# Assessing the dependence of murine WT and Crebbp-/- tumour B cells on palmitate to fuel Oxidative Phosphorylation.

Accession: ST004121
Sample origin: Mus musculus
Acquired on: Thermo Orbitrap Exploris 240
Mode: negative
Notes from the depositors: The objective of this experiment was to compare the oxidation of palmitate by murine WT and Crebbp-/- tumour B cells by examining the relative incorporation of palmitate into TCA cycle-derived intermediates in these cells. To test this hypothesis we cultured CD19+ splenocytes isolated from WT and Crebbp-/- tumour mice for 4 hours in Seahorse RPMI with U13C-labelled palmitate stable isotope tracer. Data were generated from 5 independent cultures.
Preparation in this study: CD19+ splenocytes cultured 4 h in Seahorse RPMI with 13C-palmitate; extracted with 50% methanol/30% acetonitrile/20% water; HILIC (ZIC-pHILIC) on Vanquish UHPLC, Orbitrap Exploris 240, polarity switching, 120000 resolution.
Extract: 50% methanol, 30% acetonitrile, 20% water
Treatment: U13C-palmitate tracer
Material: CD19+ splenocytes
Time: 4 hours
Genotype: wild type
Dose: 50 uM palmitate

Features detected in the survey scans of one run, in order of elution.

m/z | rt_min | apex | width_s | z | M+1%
896.600 | 1.32 | 1.2e5 | 6 | - | -
655.148 | 1.32 | 1.1e5 | 11 | - | -
784.600 | 1.32 | 9.9e4 | 12 | - | -
585.510 | 1.32 | 9.5e4 | 12 | - | -
312.099 | 1.32 | 9.4e4 | 9 | - | -
283.273 | 1.34 | 7.4e5 | 16 | - | -
203.082 | 1.34 | 5.8e5 | 21 | - | -
195.070 | 1.34 | 3.0e5 | 6 | - | -
299.259 | 1.34 | 2.6e5 | 15 | - | -
743.543 | 1.34 | 2.4e5 | 22 | - | -
371.280 | 1.34 | 2.1e5 | 10 | - | -
613.541 | 1.34 | 2.0e5 | 6 | - | -
716.523 | 1.34 | 2.0e5 | 10 | - | -
840.540 | 1.34 | 1.9e5 | 17 | 1 | 75
770.508 | 1.34 | 1.9e5 | 16 | - | -
857.606 | 1.34 | 1.3e5 | 13 | - | -
641.572 | 1.34 | 1.1e5 | 10 | - | -
682.300 | 1.34 | 1.1e5 | 9 | - | -
213.150 | 1.34 | 1.0e5 | 13 | - | -
390.268 | 1.34 | 9.0e4 | 8 | - | -
70.816 | 1.35 | 7.0e5 | 17 | - | -
750.545 | 1.35 | 6.8e5 | 22 | - | -
284.263 | 1.35 | 5.6e5 | 17 | - | -
139.007 | 1.35 | 4.8e5 | 31 | - | -
311.099 | 1.35 | 4.7e5 | 9 | - | -
403.306 | 1.35 | 4.3e5 | 12 | 1 | 23
283.277 | 1.35 | 4.1e5 | 14 | - | -
804.576 | 1.35 | 2.5e5 | 10 | - | -
269.212 | 1.35 | 2.3e5 | 18 | - | -
340.203 | 1.35 | 2.2e5 | 15 | - | -
742.610 | 1.35 | 1.7e5 | 7 | - | -
848.595 | 1.35 | 1.6e5 | 20 | - | -
878.592 | 1.35 | 1.5e5 | 16 | 1 | 58
71.067 | 1.35 | 1.2e5 | 9 | - | -
224.028 | 1.35 | 1.2e5 | 16 | - | -
367.358 | 1.35 | 1.1e5 | 20 | - | -
298.247 | 1.35 | 1.1e5 | 15 | - | -
90.951 | 1.35 | 1.0e5 | 17 | - | -
215.129 | 1.35 | 9.7e4 | 5 | - | -
471.313 | 1.35 | 9.4e4 | 17 | - | -
100.986 | 1.35 | 8.6e4 | 12 | - | -
485.329 | 1.35 | 8.3e4 | 22 | - | -
825.658 | 1.35 | 7.9e4 | 5 | - | -
255.221 | 1.37 | 7.3e5 | 12 | - | -
283.251 | 1.37 | 4.9e5 | 13 | - | -
171.139 | 1.37 | 3.8e5 | 12 | - | -
688.582 | 1.37 | 3.7e5 | 12 | - | -
297.280 | 1.37 | 1.9e5 | 18 | - | -
402.294 | 1.37 | 1.2e5 | 6 | - | -
355.168 | 1.37 | 8.8e4 | 9 | - | -
223.028 | 1.38 | 5.2e5 | 19 | - | -
793.542 | 1.38 | 5.1e5 | 18 | - | -
256.227 | 1.38 | 3.4e5 | 16 | - | -
417.322 | 1.38 | 3.1e5 | 16 | - | -
390.286 | 1.38 | 2.5e5 | 13 | - | -
315.254 | 1.38 | 2.1e5 | 8 | - | -
401.327 | 1.38 | 1.7e5 | 13 | - | -
817.543 | 1.38 | 1.2e5 | 13 | - | -
355.266 | 1.38 | 1.2e5 | 16 | - | -
732.577 | 1.38 | 1.1e5 | 9 | - | -
242.221 | 1.38 | 9.8e4 | 12 | - | -
299.026 | 1.40 | 5.2e5 | 15 | - | -
836.625 | 1.40 | 4.8e5 | 18 | 1 | 31
389.291 | 1.40 | 3.4e5 | 14 | - | -
828.576 | 1.40 | 2.5e5 | 19 | - | -
400.307 | 1.40 | 2.5e5 | 10 | - | -
145.051 | 1.40 | 2.3e5 | 7 | - | -
372.275 | 1.40 | 2.1e5 | 9 | - | -
599.320 | 1.40 | 2.0e5 | 13 | - | -
70.816 | 1.40 | 1.9e5 | 16 | - | -
240.059 | 1.40 | 1.9e5 | 12 | - | -
181.054 | 1.40 | 1.9e5 | 5 | - | -
375.275 | 1.40 | 1.8e5 | 13 | - | -
253.145 | 1.40 | 1.8e5 | 4 | - | -
224.057 | 1.40 | 1.6e5 | 8 | - | -
524.299 | 1.40 | 1.6e5 | 8 | - | -
698.513 | 1.40 | 1.6e5 | 16 | - | -
755.565 | 1.40 | 1.6e5 | 16 | - | -
241.056 | 1.40 | 1.4e5 | 9 | - | -
684.547 | 1.40 | 1.4e5 | 17 | - | -
552.273 | 1.40 | 1.3e5 | 9 | - | -
700.529 | 1.40 | 1.3e5 | 18 | - | -
409.273 | 1.40 | 1.2e5 | 5 | - | -
227.129 | 1.40 | 1.2e5 | 21 | - | -
356.281 | 1.40 | 1.1e5 | 13 | - | -
362.267 | 1.40 | 1.1e5 | 9 | - | -
751.627 | 1.40 | 1.0e5 | 9 | - | -
169.123 | 1.40 | 1.0e5 | 16 | - | -
383.297 | 1.40 | 1.0e5 | 5 | - | -
189.140 | 1.40 | 9.9e4 | 11 | - | -
659.547 | 1.41 | 5.6e5 | 12 | 1 | 37
742.540 | 1.41 | 5.6e5 | 22 | - | -
401.291 | 1.41 | 4.0e5 | 11 | - | -
385.178 | 1.41 | 2.5e5 | 11 | - | -
776.561 | 1.41 | 2.3e5 | 9 | 1 | 74
420.297 | 1.41 | 2.2e5 | 6 | - | -
373.259 | 1.41 | 2.1e5 | 7 | - | -
795.558 | 1.41 | 2.1e5 | 17 | - | -
822.577 | 1.41 | 2.0e5 | 16 | - | -
373.277 | 1.41 | 1.9e5 | 20 | - | -
810.609 | 1.41 | 1.7e5 | 22 | - | -
307.166 | 1.41 | 1.4e5 | 20 | - | -
639.153 | 1.41 | 1.3e5 | 16 | - | -
384.312 | 1.41 | 1.3e5 | 18 | - | -
779.491 | 1.41 | 1.2e5 | 9 | - | -
311.223 | 1.41 | 7.9e4 | 9 | - | -
177.092 | 1.41 | 5.9e4 | 7 | - | -
255.244 | 1.43 | 6.0e5 | 15 | - | -
685.543 | 1.43 | 5.7e5 | 14 | 1 | 50
715.610 | 1.43 | 5.3e5 | 12 | 1 | 41
741.606 | 1.43 | 4.1e5 | 15 | - | -
482.254 | 1.43 | 3.4e5 | 13 | - | -
373.296 | 1.43 | 2.6e5 | 10 | - | -
253.217 | 1.43 | 2.4e5 | 34 | - | -
712.578 | 1.43 | 2.4e5 | 15 | - | -
894.586 | 1.43 | 2.0e5 | 16 | - | -
401.308 | 1.43 | 2.0e5 | 17 | - | -
418.317 | 1.43 | 1.9e5 | 15 | - | -
165.058 | 1.43 | 1.9e5 | 37 | - | -
500.278 | 1.43 | 1.7e5 | 8 | - | -
300.026 | 1.43 | 1.6e5 | 16 | - | -
77.285 | 1.43 | 1.6e5 | 12 | - | -
325.156 | 1.43 | 1.5e5 | 16 | - | -
199.134 | 1.43 | 1.5e5 | 21 | - | -
872.658 | 1.43 | 1.3e5 | 11 | - | -
524.278 | 1.43 | 1.2e5 | 7 | - | -
892.570 | 1.43 | 1.2e5 | 18 | - | -
752.551 | 1.43 | 1.2e5 | 17 | - | -
528.273 | 1.43 | 1.1e5 | 11 | - | -
795.668 | 1.43 | 1.0e5 | 8 | - | -
587.365 | 1.43 | 9.7e4 | 9 | - | -
429.322 | 1.43 | 8.3e4 | 4 | - | -
209.082 | 1.43 | 7.9e4 | 14 | - | -
77.397 | 1.43 | 6.8e4 | 6 | - | -
480.310 | 1.44 | 7.2e5 | 11 | 1 | 31
806.592 | 1.44 | 5.2e5 | 18 | 1 | 51
255.215 | 1.44 | 2.6e5 | 11 | - | -
464.315 | 1.44 | 2.6e5 | 10 | - | -
255.176 | 1.44 | 2.1e5 | 15 | - | -
258.240 | 1.44 | 1.9e5 | 16 | - | -
669.539 | 1.44 | 1.8e5 | 14 | - | -
247.137 | 1.44 | 1.3e5 | 18 | - | -
463.283 | 1.44 | 1.2e5 | 8 | - | -
283.300 | 1.44 | 1.1e5 | 9 | - | -
80.400 | 1.44 | 1.1e5 | 7 | - | -
283.200 | 1.44 | 1.1e5 | 8 | - | -
689.585 | 1.44 | 1.0e5 | 13 | - | -
462.299 | 1.44 | 8.9e4 | 6 | - | -
211.134 | 1.44 | 8.6e4 | 12 | - | -
449.173 | 1.44 | 8.2e4 | 9 | - | -
387.185 | 1.44 | 6.7e4 | 12 | - | -
763.560 | 1.46 | 5.0e5 | 13 | 1 | 38
666.536 | 1.46 | 4.5e5 | 13 | - | -
233.155 | 1.46 | 2.7e5 | 15 | - | -
255.249 | 1.46 | 2.2e5 | 10 | - | -
206.163 | 1.46 | 1.6e5 | 15 | - | -
286.274 | 1.46 | 1.6e5 | 15 | - | -
136.991 | 1.46 | 1.5e5 | 32 | - | -
283.283 | 1.46 | 1.5e5 | 16 | - | -
284.278 | 1.46 | 1.4e5 | 7 | - | -
873.670 | 1.46 | 1.2e5 | 11 | - | -
856.599 | 1.46 | 1.2e5 | 16 | - | -
239.112 | 1.46 | 1.1e5 | 24 | - | -
884.625 | 1.46 | 1.1e5 | 17 | - | -
221.155 | 1.46 | 9.1e4 | 11 | - | -
371.030 | 1.46 | 7.7e4 | 5 | - | -
853.579 | 1.46 | 7.3e4 | 6 | - | -
437.267 | 1.47 | 6.4e5 | 9 | 1 | 18
185.118 | 1.47 | 1.9e5 | 10 | - | -
166.040 | 1.47 | 1.7e5 | 8 | - | -
572.380 | 1.47 | 1.5e5 | 6 | - | -
540.331 | 1.47 | 1.5e5 | 9 | - | -
604.325 | 1.47 | 1.4e5 | 9 | - | -
149.010 | 1.47 | 1.3e5 | 6 | - | -
830.590 | 1.47 | 1.1e5 | 9 | - | -
258.243 | 1.47 | 1.1e5 | 10 | - | -
201.123 | 1.47 | 9.8e4 | 13 | - | -
570.341 | 1.49 | 6.8e5 | 9 | - | -
171.103 | 1.49 | 4.7e5 | 5 | - | -
436.283 | 1.49 | 4.2e5 | 9 | 1 | 19
794.554 | 1.49 | 4.0e5 | 20 | - | -
143.108 | 1.49 | 2.7e5 | 6 | - | -
435.252 | 1.49 | 2.6e5 | 10 | - | -
382.206 | 1.49 | 1.6e5 | 18 | - | -
127.076 | 1.49 | 1.1e5 | 9 | - | -
235.122 | 1.49 | 1.1e5 | 6 | - | -
468.332 | 1.49 | 8.3e4 | 6 | - | -
242.176 | 1.50 | 3.4e5 | 6 | - | -
225.080 | 1.50 | 1.7e5 | 6 | - | -
342.135 | 1.50 | 1.4e5 | 22 | - | -
606.341 | 1.50 | 8.4e4 | 6 | - | -
155.108 | 1.50 | 8.4e4 | 14 | - | -
242.221 | 1.50 | 7.6e4 | 7 | - | -
386.182 | 1.52 | 2.3e5 | 15 | - | -
328.156 | 1.52 | 1.9e5 | 26 | - | -
871.654 | 1.52 | 1.6e5 | 12 | - | -
494.325 | 1.52 | 1.4e5 | 7 | - | -
554.310 | 1.52 | 1.1e5 | 7 | - | -
580.325 | 1.52 | 1.1e5 | 6 | - | -
262.145 | 1.52 | 9.1e4 | 15 | - | -
150.112 | 1.52 | 8.1e4 | 5 | - | -
275.093 | 1.52 | 7.7e4 | 5 | - | -
452.278 | 1.54 | 4.0e5 | 10 | 1 | 29
482.756 | 1.54 | 2.2e5 | 12 | - | -
542.346 | 1.54 | 2.2e5 | 9 | - | -
571.345 | 1.54 | 1.9e5 | 9 | - | -
542.310 | 1.54 | 1.9e5 | 7 | - | -
187.107 | 1.54 | 1.3e5 | 7 | - | -
568.362 | 1.54 | 1.1e5 | 8 | - | -
260.129 | 1.54 | 9.2e4 | 5 | - | -
403.020 | 1.54 | 7.8e4 | 6 | - | -
225.008 | 1.55 | 3.3e5 | 20 | - | -
410.239 | 1.55 | 1.7e5 | 7 | - | -
105.038 | 1.55 | 1.7e5 | 17 | - | -
129.092 | 1.55 | 1.3e5 | 7 | - | -
194.119 | 1.55 | 1.2e5 | 12 | - | -
461.160 | 1.55 | 1.1e5 | 9 | - | -
208.098 | 1.55 | 9.8e4 | 9 | - | -
661.387 | 1.55 | 9.5e4 | 7 | - | -
330.171 | 1.55 | 8.6e4 | 15 | - | -
114.056 | 1.55 | 7.6e4 | 7 | - | -
282.995 | 1.55 | 7.2e4 | 5 | - | -
240.144 | 1.55 | 6.7e4 | 6 | - | -
241.144 | 1.57 | 3.2e5 | 5 | - | -
115.076 | 1.57 | 2.5e5 | 5 | - | -
185.046 | 1.57 | 1.5e5 | 21 | - | -
269.103 | 1.57 | 1.5e5 | 15 | - | -
183.102 | 1.57 | 1.3e5 | 6 | - | -
239.093 | 1.57 | 1.2e5 | 15 | - | -
173.118 | 1.57 | 1.2e5 | 9 | - | -
169.087 | 1.57 | 1.2e5 | 6 | - | -
344.150 | 1.57 | 1.1e5 | 6 | - | -
197.082 | 1.57 | 1.1e5 | 8 | - | -
223.109 | 1.57 | 9.3e4 | 11 | - | -
254.103 | 1.57 | 8.7e4 | 7 | - | -
468.239 | 1.57 | 8.7e4 | 8 | - | -
210.012 | 1.57 | 8.4e4 | 31 | - | -
270.098 | 1.57 | 6.6e4 | 7 | - | -
541.391 | 1.58 | 6.7e5 | 5 | 1 | 31
226.109 | 1.58 | 3.4e5 | 5 | - | -
171.066 | 1.58 | 3.3e5 | 16 | - | -
296.114 | 1.58 | 3.2e5 | 5 | - | -
101.061 | 1.58 | 3.0e5 | 7 | - | -
199.098 | 1.58 | 2.7e5 | 7 | - | -
217.108 | 1.58 | 2.4e5 | 4 | - | -
227.092 | 1.58 | 2.3e5 | 17 | - | -
224.093 | 1.58 | 2.1e5 | 9 | - | -
327.109 | 1.58 | 1.9e5 | 4 | - | -
213.077 | 1.58 | 1.9e5 | 6 | - | -
187.097 | 1.58 | 1.8e5 | 6 | - | -
129.056 | 1.58 | 1.8e5 | 26 | - | -
199.061 | 1.58 | 1.8e5 | 5 | - | -
157.087 | 1.58 | 1.8e5 | 8 | - | -
209.045 | 1.58 | 1.7e5 | 5 | - | -
170.082 | 1.58 | 1.6e5 | 5 | - | -
420.170 | 1.58 | 1.6e5 | 3 | - | -
297.134 | 1.58 | 1.5e5 | 5 | - | -
241.072 | 1.58 | 1.3e5 | 6 | - | -
188.093 | 1.58 | 1.3e5 | 17 | - | -
225.077 | 1.58 | 1.2e5 | 8 | - | -
143.071 | 1.58 | 1.2e5 | 22 | - | -
173.082 | 1.58 | 1.1e5 | 9 | - | -
313.129 | 1.58 | 1.1e5 | 5 | - | -
271.119 | 1.58 | 1.1e5 | 5 | - | -
113.061 | 1.58 | 1.0e5 | 13 | - | -
201.113 | 1.58 | 9.9e4 | 7 | - | -
436.165 | 1.58 | 9.4e4 | 4 | - | -
155.071 | 1.58 | 8.8e4 | 4 | - | -
229.108 | 1.58 | 8.7e4 | 5 | - | -
215.129 | 1.58 | 8.6e4 | 8 | - | -
211.098 | 1.58 | 8.4e4 | 4 | - | -
324.145 | 1.58 | 8.3e4 | 6 | - | -
98.967 | 1.58 | 7.2e4 | 28 | - | -
162.031 | 1.58 | 7.1e4 | 8 | - | -
285.134 | 1.58 | 6.8e4 | 6 | - | -
221.082 | 1.58 | 6.7e4 | 8 | - | -
283.119 | 1.58 | 5.7e4 | 6 | - | -
207.114 | 1.58 | 5.4e4 | 11 | - | -
311.114 | 1.60 | 3.7e5 | 6 | - | -
205.064 | 1.60 | 3.3e5 | 11 | - | -
201.077 | 1.60 | 3.0e5 | 11 | - | -
513.359 | 1.60 | 2.7e5 | 5 | 1 | 34
243.087 | 1.60 | 2.6e5 | 11 | - | -
215.056 | 1.60 | 2.1e5 | 17 | - | -
215.092 | 1.60 | 2.0e5 | 16 | - | -
229.072 | 1.60 | 1.8e5 | 10 | - | -
156.067 | 1.60 | 1.6e5 | 5 | - | -
242.103 | 1.60 | 1.5e5 | 9 | - | -
181.062 | 1.60 | 1.3e5 | 9 | - | -
198.077 | 1.60 | 1.1e5 | 6 | - | -
240.088 | 1.60 | 9.5e4 | 7 | - | -
605.258 | 1.60 | 9.5e4 | 11 | - | -
99.045 | 1.60 | 8.7e4 | 18 | - | -
240.124 | 1.60 | 7.4e4 | 5 | - | -
223.075 | 1.60 | 6.8e4 | 8 | - | -
196.098 | 1.60 | 6.7e4 | 6 | - | -
326.125 | 1.60 | 6.2e4 | 9 | - | -
328.140 | 1.60 | 5.9e4 | 7 | - | -
184.062 | 1.61 | 4.3e5 | 16 | 1 | 10
140.072 | 1.61 | 3.4e5 | 16 | - | -
389.154 | 1.61 | 3.3e5 | 4 | 1 | 17
157.051 | 1.61 | 2.8e5 | 25 | - | -
187.061 | 1.61 | 2.6e5 | 15 | - | -
244.119 | 1.61 | 2.4e5 | 11 | - | -
372.126 | 1.61 | 1.6e5 | 25 | - | -
282.098 | 1.61 | 1.5e5 | 6 | - | -
79.957 | 1.61 | 1.2e5 | 15 | - | -
353.188 | 1.61 | 9.9e4 | 8 | - | -
329.124 | 1.61 | 9.2e4 | 7 | - | -
82.961 | 1.61 | 8.7e4 | 23 | - | -
519.202 | 1.61 | 6.7e4 | 7 | - | -
245.057 | 1.61 | 6.1e4 | 13 | - | -
94.993 | 1.61 | 4.7e4 | 17 | - | -
85.030 | 1.63 | 5.3e5 | 12 | - | -
173.046 | 1.63 | 2.2e5 | 17 | - | -
207.066 | 1.63 | 1.2e5 | 10 | - | -
402.193 | 1.63 | 8.5e4 | 6 | - | -
259.082 | 1.63 | 7.6e4 | 7 | - | -
527.406 | 1.63 | 7.2e4 | 12 | - | -
642.092 | 1.63 | 6.0e4 | 27 | - | -
103.040 | 1.63 | 4.9e4 | 17 | - | -
133.051 | 1.64 | 1.3e5 | 19 | - | -
164.035 | 1.64 | 7.7e4 | 23 | - | -
179.035 | 1.64 | 7.4e4 | 14 | - | -
358.142 | 1.64 | 5.9e4 | 9 | - | -
175.061 | 1.64 | 5.9e4 | 16 | - | -
78.959 | 1.64 | 4.5e4 | 16 | - | -
127.015 | 1.64 | 4.1e4 | 42 | - | -
226.007 | 1.64 | 3.9e4 | 23 | - | -
91.040 | 1.66 | 2.1e5 | 44 | - | -
380.186 | 1.66 | 8.9e4 | 13 | - | -
174.077 | 1.66 | 6.3e4 | 12 | - | -
184.109 | 1.66 | 5.8e4 | 16 | - | -
130.051 | 1.66 | 4.8e4 | 17 | - | -
298.046 | 1.66 | 4.8e4 | 10 | - | -
159.030 | 1.66 | 4.0e4 | 15 | - | -
181.087 | 1.66 | 3.7e4 | 11 | - | -
186.077 | 1.66 | 3.7e4 | 11 | - | -
168.050 | 1.67 | 4.7e5 | 22 | - | -
170.102 | 1.67 | 2.1e5 | 14 | - | -
308.057 | 1.67 | 1.4e5 | 15 | - | -
147.030 | 1.67 | 1.3e5 | 16 | - | -
95.025 | 1.67 | 5.5e4 | 47 | - | -
97.041 | 1.67 | 4.5e4 | 17 | - | -
201.041 | 1.67 | 4.3e4 | 16 | - | -
610.212 | 1.67 | 3.8e4 | 31 | - | -
632.256 | 1.69 | 1.5e5 | 34 | - | -
240.022 | 1.69 | 9.4e4 | 17 | - | -
119.035 | 1.69 | 9.4e4 | 18 | - | -
209.091 | 1.69 | 4.5e4 | 14 | - | -
126.056 | 1.69 | 3.9e4 | 24 | - | -
102.056 | 1.70 | 2.2e5 | 32 | - | -
286.014 | 1.70 | 4.5e4 | 11 | - | -
519.145 | 1.70 | 3.9e4 | 14 | - | -
161.046 | 1.72 | 2.2e5 | 28 | - | -
90.971 | 1.72 | 2.1e5 | 18 | - | -
421.168 | 1.72 | 1.8e5 | 36 | - | -
118.051 | 1.72 | 1.2e5 | 22 | - | -
654.238 | 1.72 | 4.8e4 | 15 | - | -
172.000 | 1.72 | 3.7e4 | 26 | - | -
73.030 | 1.73 | 5.8e5 | 20 | 1 | 6
167.058 | 1.73 | 5.2e5 | 35 | - | -
355.098 | 1.73 | 3.4e5 | 42 | - | -
156.943 | 1.73 | 6.7e4 | 17 | - | -
270.102 | 1.73 | 3.9e4 | 14 | - | -
253.087 | 1.73 | 3.8e4 | 19 | - | -
350.095 | 1.73 | 3.6e4 | 30 | - | -
206.047 | 1.75 | 5.7e5 | 47 | - | -
93.001 | 1.75 | 1.2e5 | 29 | - | -
100.004 | 1.75 | 6.5e4 | 37 | - | -
124.040 | 1.75 | 5.8e4 | 29 | - | -
284.049 | 1.75 | 3.7e4 | 13 | - | -
100.986 | 1.76 | 1.2e5 | 65 | - | -
395.090 | 1.76 | 6.6e4 | 35 | - | -
191.035 | 1.76 | 6.2e4 | 21 | - | -
343.063 | 1.76 | 4.6e4 | 19 | - | -
301.023 | 1.76 | 4.3e4 | 52 | - | -
250.037 | 1.78 | 1.9e5 | 43 | - | -
266.038 | 1.78 | 7.7e4 | 17 | - | -
377.142 | 1.80 | 7.0e5 | 42 | 1 | 15
305.994 | 1.80 | 8.7e4 | 16 | - | -
87.020 | 1.80 | 5.0e4 | 39 | - | -
180.058 | 1.80 | 3.8e4 | 6 | - | -
272.019 | 1.81 | 1.3e5 | 38 | - | -
290.029 | 1.81 | 1.3e5 | 42 | - | -
312.011 | 1.81 | 1.1e5 | 36 | - | -
222.915 | 1.81 | 3.9e4 | 20 | - | -
394.108 | 1.81 | 3.9e4 | 25 | - | -
162.960 | 1.81 | 3.8e4 | 22 | - | -
399.124 | 1.83 | 7.3e4 | 27 | - | -
122.968 | 1.83 | 6.6e4 | 37 | - | -
92.035 | 1.83 | 5.2e4 | 29 | - | -
255.229 | 1.84 | 1.2e5 | 8 | - | -
527.133 | 1.84 | 6.2e4 | 32 | - | -
140.035 | 1.84 | 3.8e4 | 53 | - | -
188.939 | 1.86 | 3.6e4 | 37 | - | -
357.047 | 1.87 | 1.3e5 | 23 | - | -
90.042 | 1.87 | 3.8e4 | 50 | - | -
93.019 | 1.89 | 6.4e4 | 24 | - | -
556.326 | 1.90 | 3.8e5 | 6 | 1 | 40
